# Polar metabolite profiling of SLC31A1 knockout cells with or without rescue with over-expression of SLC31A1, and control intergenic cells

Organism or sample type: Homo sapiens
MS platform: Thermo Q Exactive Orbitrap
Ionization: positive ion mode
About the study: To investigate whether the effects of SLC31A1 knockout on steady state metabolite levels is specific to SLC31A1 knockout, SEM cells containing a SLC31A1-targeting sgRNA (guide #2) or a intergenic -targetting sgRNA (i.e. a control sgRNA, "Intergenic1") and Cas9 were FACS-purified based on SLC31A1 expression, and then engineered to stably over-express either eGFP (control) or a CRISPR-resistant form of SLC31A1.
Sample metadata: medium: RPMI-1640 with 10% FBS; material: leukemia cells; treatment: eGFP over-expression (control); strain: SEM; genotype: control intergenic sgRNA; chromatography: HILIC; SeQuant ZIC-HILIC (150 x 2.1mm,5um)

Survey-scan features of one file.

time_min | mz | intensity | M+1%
0.11 | 154.990 | 8.2e5 | -
0.26 | 266.125 | 4.9e5 | -
0.53 | 124.091 | 4.8e5 | -
0.53 | 124.083 | 3.7e5 | -
0.66 | 218.104 | 2.2e6 | -
0.66 | 232.119 | 1.9e6 | -
0.66 | 209.103 | 1.9e6 | -
0.66 | 184.108 | 1.7e6 | -
0.66 | 245.115 | 1.4e6 | -
0.66 | 246.135 | 1.3e6 | -
0.66 | 259.130 | 1.2e6 | -
0.66 | 277.141 | 1.2e6 | -
0.66 | 172.108 | 1.2e6 | -
0.66 | 235.119 | 1.2e6 | -
0.66 | 221.140 | 1.1e6 | -
0.66 | 262.130 | 1.1e6 | -
0.66 | 129.066 | 1.0e6 | -
0.66 | 228.124 | 1.0e6 | -
0.66 | 219.124 | 1.0e6 | -
0.66 | 207.088 | 9.9e5 | -
0.66 | 203.093 | 9.5e5 | -
0.66 | 217.108 | 9.3e5 | -
0.66 | 252.145 | 9.1e5 | -
0.66 | 251.125 | 9.0e5 | -
0.66 | 263.125 | 8.5e5 | -
0.66 | 274.141 | 8.4e5 | -
0.66 | 194.092 | 8.2e5 | -
0.66 | 223.130 | 7.9e5 | -
0.66 | 201.113 | 7.7e5 | -
0.66 | 213.135 | 7.6e5 | -
0.66 | 312.157 | 7.1e5 | -
0.66 | 257.114 | 7.1e5 | -
0.66 | 186.087 | 6.3e5 | -
0.66 | 249.134 | 5.8e5 | -
0.66 | 193.072 | 5.1e5 | -
0.66 | 290.136 | 5.1e5 | -
0.66 | 233.140 | 4.3e5 | -
0.66 | 174.089 | 4.0e5 | -
0.66 | 239.125 | 3.9e5 | -
0.68 | 124.092 | 3.8e5 | -
0.80 | 194.104 | 2.9e6 | -
0.80 | 220.119 | 2.7e6 | -
0.80 | 170.092 | 2.6e6 | -
0.80 | 205.108 | 2.5e6 | -
0.80 | 207.124 | 2.4e6 | -
0.80 | 156.077 | 2.3e6 | -
0.80 | 191.093 | 2.2e6 | -
0.80 | 232.119 | 2.1e6 | -
0.80 | 197.103 | 2.0e6 | -
0.80 | 195.124 | 2.0e6 | -
0.80 | 209.103 | 1.9e6 | -
0.80 | 234.135 | 1.9e6 | -
0.80 | 117.066 | 1.9e6 | -
0.80 | 184.108 | 1.9e6 | -
0.80 | 211.119 | 1.9e6 | -
0.80 | 222.135 | 1.9e6 | -
0.80 | 141.077 | 1.7e6 | -
0.80 | 131.081 | 1.7e6 | -
0.80 | 218.104 | 1.6e6 | -
0.80 | 259.130 | 1.6e6 | -
0.80 | 145.097 | 1.6e6 | -
0.80 | 102.066 | 1.5e6 | -
0.80 | 180.113 | 1.5e6 | -
0.80 | 195.088 | 1.5e6 | -
0.80 | 168.077 | 1.5e6 | -
0.80 | 182.092 | 1.5e6 | -
0.80 | 250.130 | 1.5e6 | -
0.80 | 137.071 | 1.4e6 | -
0.80 | 178.097 | 1.4e6 | -
0.80 | 223.119 | 1.4e6 | -
0.80 | 224.114 | 1.4e6 | -
0.80 | 235.130 | 1.4e6 | -
0.80 | 246.135 | 1.4e6 | -
0.80 | 236.114 | 1.4e6 | -
0.80 | 116.082 | 1.4e6 | -
0.80 | 247.130 | 1.4e6 | -
0.80 | 233.114 | 1.3e6 | -
0.80 | 180.088 | 1.3e6 | -
0.80 | 183.088 | 1.3e6 | -
0.80 | 238.130 | 1.3e6 | -
0.80 | 221.103 | 1.3e6 | -
0.80 | 199.119 | 1.2e6 | -
0.80 | 261.146 | 1.2e6 | -
0.80 | 219.124 | 1.2e6 | -
0.80 | 273.146 | 1.2e6 | -
0.80 | 196.108 | 1.2e6 | -
0.80 | 262.130 | 1.1e6 | -
0.80 | 226.130 | 1.1e6 | -
0.80 | 185.103 | 1.1e6 | -
0.80 | 244.119 | 1.1e6 | -
0.80 | 222.098 | 1.0e6 | -
0.80 | 245.114 | 1.0e6 | -
0.80 | 214.109 | 1.0e6 | -
0.80 | 182.129 | 1.0e6 | -
0.80 | 248.114 | 1.0e6 | -
0.80 | 212.114 | 9.9e5 | -
0.80 | 234.098 | 9.8e5 | -
0.80 | 275.125 | 9.8e5 | -
0.80 | 277.141 | 9.7e5 | -
0.80 | 217.108 | 9.6e5 | -
